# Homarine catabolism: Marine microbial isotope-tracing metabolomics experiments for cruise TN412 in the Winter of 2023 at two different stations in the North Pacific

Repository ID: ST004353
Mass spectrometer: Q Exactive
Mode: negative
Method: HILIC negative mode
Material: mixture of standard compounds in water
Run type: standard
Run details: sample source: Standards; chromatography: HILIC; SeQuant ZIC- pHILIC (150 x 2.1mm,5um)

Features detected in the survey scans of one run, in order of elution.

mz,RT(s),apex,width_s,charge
226.018,752,5.7e4,11,-
183.067,752,5.0e4,7,-
355.056,753,5.3e4,16,-
211.912,753,5.0e4,10,-
61.017,754,4.4e5,6,-
110.035,757,1.7e5,8,-
218.067,757,4.2e4,12,-
203.056,759,2.8e5,11,-
196.070,760,8.2e4,6,-
61.017,762,3.0e5,7,-
61.004,762,6.8e4,27,-
169.098,763,5.8e4,36,-
97.065,763,4.4e4,7,-
61.017,763,2.4e5,6,-
182.058,763,1.7e5,11,-
211.912,763,5.7e4,6,-
78.958,764,2.1e5,12,-
244.059,764,1.7e5,11,-
185.045,764,5.3e4,17,-
95.961,764,4.7e4,9,-
141.055,764,4.0e4,8,-
96.969,765,3.2e5,15,-
115.003,767,4.1e4,30,-
88.039,768,9.9e4,10,-
172.010,768,7.5e4,8,-
137.035,769,1.1e5,8,-
289.030,769,7.8e4,17,-
154.011,769,6.3e4,7,-
72.008,769,5.4e4,6,-
179.057,769,3.9e4,6,-
228.089,770,5.9e4,7,-
211.073,770,4.0e4,6,-
124.051,771,2.3e5,10,-
65.997,771,2.0e5,8,-
108.019,771,1.8e5,8,-
84.044,771,5.8e4,5,-
191.057,771,5.2e4,8,-
199.073,771,4.8e4,7,-
110.035,772,2.8e5,9,-
176.082,772,5.2e4,19,-
137.046,772,4.7e4,10,-
237.089,772,4.6e4,9,-
205.073,772,4.0e4,25,-
131.035,774,3.4e5,14,-
61.027,775,7.0e4,31,-
110.024,775,3.9e4,39,-
151.039,776,4.2e4,9,-
116.927,776,2.6e5,146,-
148.112,776,4.3e4,13,-
61.017,781,4.4e5,6,-
256.947,781,5.5e4,19,-
203.928,781,4.4e4,9,-
82.040,782,4.9e5,31,-
133.051,782,3.8e5,32,-
65.997,782,3.0e5,13,-
271.105,782,2.4e5,12,-
111.055,782,2.3e5,15,-
116.024,782,1.7e5,24,-
108.056,782,1.3e5,31,-
111.019,782,1.2e5,7,-
152.046,782,1.2e5,21,-
79.029,782,8.7e4,24,-
230.105,782,6.6e4,17,-
94.040,782,6.1e4,12,-
176.046,782,5.9e4,9,-
199.073,782,5.0e4,11,-
71.013,782,4.8e4,72,-
304.921,782,4.6e4,10,-
229.084,782,4.0e4,7,-
185.083,783,7.6e4,20,-
146.054,783,6.8e4,15,-
95.060,783,5.3e4,9,-
100.003,783,4.6e4,10,-
147.030,783,4.4e4,20,-
87.019,785,4.1e4,11,-
239.016,786,3.3e5,15,-
186.078,786,2.5e5,30,-
149.046,786,2.1e5,15,-
198.078,786,1.4e5,30,-
84.019,786,1.2e5,7,-
164.046,786,1.1e5,23,-
139.050,786,1.0e5,24,-
98.035,786,9.9e4,28,-
120.019,786,8.8e4,34,-
137.046,786,7.0e4,6,-
260.999,786,6.7e4,10,-
76.003,786,5.7e4,11,-
119.035,786,5.6e4,9,-
200.057,786,5.1e4,27,-
139.062,786,4.6e4,8,-
174.940,786,4.5e4,26,-
167.057,786,4.3e4,4,-
157.011,786,4.3e4,6,-
212.017,786,4.3e4,16,-
278.997,786,4.1e4,5,-
128.034,786,4.0e4,12,-
82.029,787,4.8e5,13,-
130.040,787,4.8e5,33,-
163.062,787,4.5e5,32,-
122.035,787,4.2e5,29,-
66.009,787,4.0e5,16,-
150.066,787,3.4e5,29,-
123.055,787,3.4e5,31,-
110.035,787,3.1e5,15,-
95.024,787,3.0e5,34,-
107.024,787,3.0e5,22,-
147.067,787,2.6e5,24,-
108.019,787,2.6e5,22,-
124.051,787,2.5e5,7,-
138.066,787,2.2e5,15,-
121.040,787,2.0e5,15,-
177.078,787,1.9e5,14,-
125.035,787,1.6e5,8,-
160.051,787,1.5e5,15,-
134.071,787,1.4e5,14,-
135.055,787,1.1e5,30,-
133.059,787,1.0e5,25,-
160.062,787,1.0e5,16,-
161.083,787,9.2e4,23,-
104.024,787,7.7e4,14,-
178.062,787,7.3e4,25,-
150.030,787,7.0e4,10,-
127.050,787,7.0e4,11,-
193.073,787,6.6e4,38,-
84.044,787,6.5e4,10,-
94.004,787,6.3e4,23,-
132.019,787,6.0e4,24,-
214.933,787,5.7e4,17,-
61.004,787,4.6e4,8,-
125.071,787,4.3e4,9,-
165.041,787,4.1e4,7,-
112.998,788,4.7e4,6,-
124.050,789,2.3e5,7,-
211.073,789,4.4e4,5,-
135.067,790,1.1e5,23,-
93.045,790,6.0e4,16,-
179.057,790,5.9e4,15,-
129.030,790,4.7e4,9,-
272.924,791,4.1e4,8,-
63.999,792,9.3e4,42,-
215.009,792,6.8e4,21,-
205.073,792,4.0e4,8,-
172.976,793,2.1e5,20,-
135.030,793,9.2e4,27,-
174.078,793,7.8e4,30,-
788.897,793,5.5e4,6,-
143.035,793,4.6e4,50,-
76.987,794,3.2e5,4,-
156.998,794,2.5e5,9,-
139.000,794,2.4e5,8,-
69.008,794,1.8e5,21,-
94.029,794,1.3e5,31,-
200.094,794,9.8e4,17,-
196.991,794,9.3e4,8,-
210.078,794,9.0e4,32,-
225.089,794,7.9e4,31,-
129.091,794,7.7e4,18,-
788.932,794,7.3e4,8,-
61.036,794,7.0e4,13,-
226.933,794,6.3e4,11,-
72.008,794,5.9e4,15,-
148.062,794,5.7e4,27,-
188.094,794,5.7e4,22,-
115.075,795,1.5e5,28,-
140.046,795,8.5e4,18,-
159.030,795,6.7e4,30,-
116.952,796,1.1e5,11,-
158.072,796,6.3e4,37,-
162.066,797,2.3e5,31,-
191.093,797,9.4e4,16,-
61.027,797,7.9e4,13,-
162.078,797,7.1e4,20,-
100.003,797,5.1e4,9,-
61.001,798,4.0e5,63,-
61.017,798,2.8e5,5,-
146.071,798,2.0e5,31,-
144.056,798,1.7e5,39,-
202.073,798,1.3e5,28,-
190.073,798,1.2e5,33,-
201.078,798,1.0e5,23,-
216.089,798,1.0e5,13,-
123.019,798,7.3e4,17,-
94.040,798,6.1e4,23,-
176.082,798,5.4e4,12,-
212.132,799,5.0e4,124,-
169.098,799,3.9e4,8,-
131.060,801,4.1e4,6,-
174.940,801,5.1e4,10,-
184.994,803,4.2e4,8,-
134.960,803,4.0e4,13,-
166.996,804,5.6e4,10,-
119.060,805,1.2e5,8,-
205.073,805,8.6e4,6,-
150.030,805,8.0e4,10,-
147.030,805,6.8e4,40,-
76.003,805,5.4e4,13,-
146.054,805,5.1e4,31,-
203.057,805,4.1e4,12,-
61.027,806,8.6e4,21,-
211.912,806,7.5e4,55,-
